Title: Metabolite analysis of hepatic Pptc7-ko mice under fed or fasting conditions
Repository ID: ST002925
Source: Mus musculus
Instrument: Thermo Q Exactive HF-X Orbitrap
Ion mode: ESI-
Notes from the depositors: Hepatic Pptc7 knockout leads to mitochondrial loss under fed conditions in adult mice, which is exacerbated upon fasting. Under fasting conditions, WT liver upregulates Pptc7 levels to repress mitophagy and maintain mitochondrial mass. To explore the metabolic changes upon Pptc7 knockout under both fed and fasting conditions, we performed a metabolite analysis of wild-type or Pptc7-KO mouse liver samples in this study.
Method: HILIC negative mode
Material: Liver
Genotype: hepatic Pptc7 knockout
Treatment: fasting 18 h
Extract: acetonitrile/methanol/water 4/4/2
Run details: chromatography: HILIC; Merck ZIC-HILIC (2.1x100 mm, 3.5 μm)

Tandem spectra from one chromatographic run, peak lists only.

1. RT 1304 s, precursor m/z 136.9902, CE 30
m/z 54.9898 [637]; 54.9936 [671]; 76.9689 [810]; 94.9796 [10000]; 130.9458 [850]

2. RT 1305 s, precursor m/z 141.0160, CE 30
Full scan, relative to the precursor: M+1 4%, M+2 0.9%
m/z 53.0473 [1271]; 59.0127 [10000]; 77.9057 [1511]; 98.8911 [1432]; 102.8742 [1755]; 132.9601 [1400]

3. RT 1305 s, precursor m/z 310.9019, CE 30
m/z 274.8808 [10000]; 292.8914 [5713]

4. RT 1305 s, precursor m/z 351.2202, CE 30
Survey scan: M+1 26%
m/z 101.0832 [315]; 116.9275 [4412]; 214.1653 [353]; 218.1682 [338]; 255.2326 [10000]; 269.2115 [557]; 274.8813 [2046]; 279.0049 [375]; 292.8911 [1990]; 305.2646 [350]; 314.8726 [927]; 332.8452 [784]

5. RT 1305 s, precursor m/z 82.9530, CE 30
m/z 66.9581 [391]; 82.9531 [10000]

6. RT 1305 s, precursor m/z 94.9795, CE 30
m/z 76.9690 [10000]; 94.9796 [3257]

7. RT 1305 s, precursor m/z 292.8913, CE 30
m/z 232.9244 [1715]; 274.8808 [10000]; 292.8914 [2529]

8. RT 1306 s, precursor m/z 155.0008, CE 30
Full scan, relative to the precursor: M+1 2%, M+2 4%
m/z 59.0127 [10000]

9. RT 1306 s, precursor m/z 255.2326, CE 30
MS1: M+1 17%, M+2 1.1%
m/z 154.9464 [294]; 172.9571 [300]; 255.2328 [10000]

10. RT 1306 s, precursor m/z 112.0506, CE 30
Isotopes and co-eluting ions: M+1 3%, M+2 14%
m/z 60.0854 [83]; 68.9947 [424]; 70.3923 [105]; 110.4169 [122]; 112.0506 [10000]

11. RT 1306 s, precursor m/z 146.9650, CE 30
m/z 61.9872 [10000]; 67.0531 [834]; 78.0066 [781]; 125.0670 [850]

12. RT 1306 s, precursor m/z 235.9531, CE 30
m/z 61.9872 [10000]
